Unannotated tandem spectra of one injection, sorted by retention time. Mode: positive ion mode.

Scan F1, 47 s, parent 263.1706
(86.096 39) (100.097 34) (130.086 30) (157.132 69) (185.086 27) (185.128 100) (186.135 32) (226.156 38) (227.145 42) (244.164 53)

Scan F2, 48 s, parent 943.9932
(205.097 7) (267.074 7) (425.978 5) (578.948 7) (582.000 4) (677.993 7) (681.955 7) (682.224 2) (940.973 6) (943.996 100)

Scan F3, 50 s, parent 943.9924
(249.056 5) (408.250 6) (434.739 4) (508.880 6) (652.439 8) (667.991 4) (721.978 4) (771.938 6) (848.643 4) (943.990 100)

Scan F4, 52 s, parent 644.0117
(120.081 14) (159.091 15) (261.127 15) (275.023 13) (324.052 13) (402.001 12) (496.945 17) (517.116 11) (614.000 17) (644.008 100)

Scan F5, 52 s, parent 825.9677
(206.105 14) (322.928 16) (469.922 12) (504.253 11) (622.044 17) (623.025 14) (673.937 12) (693.910 12) (693.960 18) (825.964 100)

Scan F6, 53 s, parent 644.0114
(188.057 8) (251.143 8) (282.986 7) (387.230 5) (405.911 10) (519.320 9) (600.916 6) (644.014 100)

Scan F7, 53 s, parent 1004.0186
(354.805 7) (472.834 5) (633.073 6) (677.992 5) (695.518 5) (943.920 6) (943.990 100) (945.000 15) (945.928 8) (945.990 7)

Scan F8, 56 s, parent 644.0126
(244.161 14) (534.176 7) (642.100 7) (644.011 100)

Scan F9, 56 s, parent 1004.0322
(319.945 6) (360.015 6) (360.958 6) (434.034 12) (640.854 7) (663.827 6) (668.294 6) (943.847 10) (943.987 100) (945.006 17)

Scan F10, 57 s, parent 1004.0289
(84.909 14) (479.050 9) (621.932 10) (707.269 9) (742.798 10) (923.469 7) (941.180 11) (943.997 100) (945.028 18) (946.008 7)

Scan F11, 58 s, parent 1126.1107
(188.067 59) (189.074 9) (203.144 10) (205.094 100) (206.095 13) (298.938 8) (657.995 7) (913.161 6) (922.000 26) (923.022 12)

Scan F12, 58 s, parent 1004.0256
(249.052 11) (396.141 11) (707.216 8) (758.219 9) (921.996 11) (943.847 8) (943.985 100) (944.919 8) (944.989 22) (945.990 9)

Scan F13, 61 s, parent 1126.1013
(188.068 90) (203.067 8) (205.096 100) (206.101 5) (433.921 6) (877.969 9) (922.000 39) (922.068 6) (923.041 11) (943.995 6)

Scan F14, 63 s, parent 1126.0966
(78.067 7) (188.070 43) (189.077 9) (205.096 100) (206.094 23) (250.117 7) (581.908 6) (677.953 8) (922.001 25) (923.040 8)

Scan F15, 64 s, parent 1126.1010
(188.068 36) (189.071 5) (205.058 4) (205.096 100) (206.099 22) (436.941 5) (922.027 16) (922.147 5) (923.017 5)

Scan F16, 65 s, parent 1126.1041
(159.096 5) (188.070 38) (189.074 14) (205.095 100) (206.101 11) (455.840 5) (789.994 7) (922.022 12) (923.005 10) (1037.210 5)

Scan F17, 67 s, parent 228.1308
(86.097 56) (129.096 36) (138.087 29) (169.094 43) (183.113 35) (183.929 37) (185.919 25) (208.931 9) (211.108 100)

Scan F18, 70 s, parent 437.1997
(173.126 11) (203.078 9) (203.101 100) (205.113 18) (316.154 13) (318.177 16) (323.180 15) (378.239 11) (409.165 9) (420.221 10)

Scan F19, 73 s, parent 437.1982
(203.101 100) (204.081 10) (204.104 5) (205.109 12) (226.973 7) (235.105 6) (259.090 9) (317.064 10) (355.226 8)

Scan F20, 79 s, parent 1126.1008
(188.068 69) (189.070 14) (205.096 100) (206.100 13) (789.992 6) (922.004 33) (923.012 9)

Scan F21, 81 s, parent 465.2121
(188.070 67) (189.068 15) (205.098 100) (206.095 24) (294.994 9) (305.026 9) (399.108 7)

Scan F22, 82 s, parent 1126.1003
(188.069 51) (189.073 5) (205.096 100) (206.100 20) (921.909 4) (922.005 26)

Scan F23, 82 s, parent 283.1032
(97.095 24) (103.075 21) (223.228 15) (265.249 32) (283.100 100)

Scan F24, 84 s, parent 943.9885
(250.056 5) (264.131 6) (321.055 8) (341.944 12) (408.087 8) (610.034 6) (660.068 5) (682.253 7) (891.976 5) (943.995 100)

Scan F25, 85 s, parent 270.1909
(196.240 8) (211.094 12) (211.144 100) (216.116 14) (246.849 17) (251.201 11) (251.242 9) (253.169 21) (253.192 12) (270.193 79)

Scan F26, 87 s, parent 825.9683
(188.070 11) (247.881 10) (357.917 13) (378.915 10) (448.917 12) (451.953 12) (581.939 12) (622.015 25) (693.942 13) (825.964 100)

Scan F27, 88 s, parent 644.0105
(191.050 8) (369.095 6) (382.954 8) (384.899 8) (385.264 7) (601.347 12) (641.165 5) (642.187 4) (644.005 100)

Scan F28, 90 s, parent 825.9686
(240.925 16) (245.889 24) (360.911 14) (378.889 14) (451.910 13) (581.931 48) (583.921 15) (693.910 20) (707.296 15) (825.961 100)

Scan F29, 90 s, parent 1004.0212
(265.039 5) (283.105 8) (680.914 5) (943.999 100) (944.994 14) (946.002 5)

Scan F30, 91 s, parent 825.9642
(245.894 21) (266.885 12) (287.912 12) (357.912 13) (391.942 13) (467.874 15) (470.900 15) (581.926 18) (711.949 13) (825.964 100)

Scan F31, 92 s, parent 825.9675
(210.924 14) (265.892 12) (275.915 14) (290.999 13) (337.905 20) (563.956 12) (581.930 19) (732.961 12) (790.020 13) (825.971 100)

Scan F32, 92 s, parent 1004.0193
(283.106 10) (602.170 12) (624.220 13) (709.923 9) (725.760 8) (733.941 8) (921.906 15) (943.831 9) (944.002 100) (945.002 18)

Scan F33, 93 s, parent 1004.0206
(284.858 11) (400.064 8) (433.908 7) (615.100 7) (645.020 10) (728.151 7) (921.992 6) (943.994 100) (944.993 32) (996.966 5)

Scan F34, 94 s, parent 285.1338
(86.097 100) (110.067 63) (173.052 51) (243.232 63) (249.249 57) (257.129 83) (258.899 62) (268.171 63) (269.143 73) (283.102 91)

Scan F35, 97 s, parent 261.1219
(98.053 43) (107.050 50) (131.040 50) (136.079 51) (147.115 50) (189.111 43) (199.135 44) (245.098 100) (251.123 53) (254.963 47)

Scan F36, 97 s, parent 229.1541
(86.094 15) (116.061 20) (117.071 10) (181.945 13) (186.950 12) (204.985 5) (211.103 15) (218.954 12) (229.152 100)

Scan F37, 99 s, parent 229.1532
(116.074 13) (117.072 40) (170.054 16) (187.123 31) (211.204 18) (229.155 100)

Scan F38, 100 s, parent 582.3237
(129.092 23) (215.254 15) (227.063 16) (240.095 14) (325.220 16) (335.146 15) (368.196 18) (380.150 19) (545.292 18) (582.317 100)

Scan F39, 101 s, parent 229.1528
(86.096 12) (116.068 16) (168.034 13) (209.976 7) (211.205 12) (229.150 100)

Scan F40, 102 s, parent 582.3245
(129.100 21) (223.070 10) (238.091 12) (250.112 10) (270.910 13) (368.194 10) (448.825 11) (538.746 10) (566.303 14) (582.324 100)

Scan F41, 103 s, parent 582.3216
(129.100 14) (191.124 15) (193.020 15) (215.139 65) (240.139 18) (325.209 16) (333.151 14) (353.214 14) (557.228 16) (582.329 100)

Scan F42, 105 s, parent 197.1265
(141.134 4) (197.127 100)

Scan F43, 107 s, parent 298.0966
(83.089 27) (84.960 18) (95.088 29) (108.045 21) (136.059 100) (199.141 22) (241.011 18) (257.247 74) (261.113 18) (298.100 95)

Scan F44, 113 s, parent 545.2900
(215.137 45) (230.110 54) (283.071 30) (283.101 100) (308.968 19) (316.184 21) (331.162 22) (480.482 20) (527.281 32) (545.286 37)

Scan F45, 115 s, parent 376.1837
(86.094 40) (130.103 17) (199.180 15) (225.161 24) (233.129 65) (261.120 100) (263.131 24) (270.187 20) (276.118 23) (279.135 17)

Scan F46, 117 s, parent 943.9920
(222.115 14) (322.171 8) (336.984 10) (420.114 12) (475.072 12) (477.199 8) (537.631 8) (684.177 9) (790.009 11) (943.990 100)

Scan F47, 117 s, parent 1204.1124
(283.101 100) (283.190 4) (284.108 26) (330.146 5) (452.201 4) (500.144 4) (599.412 7) (943.989 66) (944.986 12) (1001.263 4)

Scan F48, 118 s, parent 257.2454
(91.048 49) (97.064 44) (101.098 43) (115.075 41) (117.087 49) (163.147 38) (197.127 100) (211.142 29) (223.156 30) (239.134 33)

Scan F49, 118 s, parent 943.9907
(283.107 9) (368.061 8) (389.188 9) (424.476 10) (582.096 9) (639.276 11) (649.196 10) (731.170 10) (941.464 10) (943.991 100)

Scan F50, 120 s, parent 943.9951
(280.946 16) (283.102 22) (323.110 28) (337.115 19) (425.222 13) (438.033 25) (504.118 20) (622.017 13) (720.222 15) (944.003 100)

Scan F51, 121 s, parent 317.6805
(119.050 26) (129.106 52) (136.074 100) (148.052 33) (183.130 29) (227.099 26) (244.129 72) (275.131 26) (292.155 25) (292.173 26)

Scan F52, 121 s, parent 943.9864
(251.080 12) (320.894 8) (335.092 8) (364.073 12) (372.987 11) (512.233 11) (604.173 9) (651.326 10) (871.038 11) (944.000 100)

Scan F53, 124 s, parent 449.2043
(104.052 60) (173.091 47) (174.095 25) (247.106 100) (248.109 27) (279.135 34) (316.129 77) (334.134 76) (335.147 40) (449.198 53)

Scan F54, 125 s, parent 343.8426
(84.077 18) (110.071 100) (129.097 29) (147.111 57) (155.091 21) (199.180 24) (244.161 60) (248.144 29) (266.161 32) (341.181 19)

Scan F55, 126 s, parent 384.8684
(110.070 43) (199.104 34) (207.122 69) (217.122 92) (235.119 54) (244.166 39) (249.100 35) (266.123 100) (286.178 48) (314.167 56)

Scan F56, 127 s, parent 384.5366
(101.069 29) (110.070 42) (199.105 33) (217.118 84) (235.116 43) (249.097 49) (266.124 100) (296.161 28) (314.170 67) (363.179 36)

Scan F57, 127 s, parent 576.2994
(155.093 9) (217.118 34) (235.115 27) (249.094 18) (266.122 39) (314.169 100) (331.160 13) (363.178 31) (428.220 15) (576.294 31)

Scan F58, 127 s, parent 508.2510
(110.070 19) (209.104 10) (227.116 38) (305.167 8) (391.204 23) (392.228 8) (419.201 14) (437.209 8) (491.237 10) (508.249 100)

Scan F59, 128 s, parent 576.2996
(217.116 36) (235.113 39) (249.094 27) (266.124 70) (314.168 100) (315.172 20) (363.175 18) (500.245 15) (574.314 13) (576.294 33)

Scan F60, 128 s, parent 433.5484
(101.071 40) (193.110 32) (217.119 98) (221.104 38) (247.120 36) (276.108 38) (285.103 45) (296.163 58) (314.171 100) (413.150 36)

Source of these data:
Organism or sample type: Staphylococcus aureus
MS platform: maXis
Run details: clinical group: atopic dermatitis; material: bacterial isolate extract; extract: ethyl acetate/methanol 50/50, SPE Oasis HLB
Title: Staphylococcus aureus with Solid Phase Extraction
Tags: metabolomics, LC-MS
Repository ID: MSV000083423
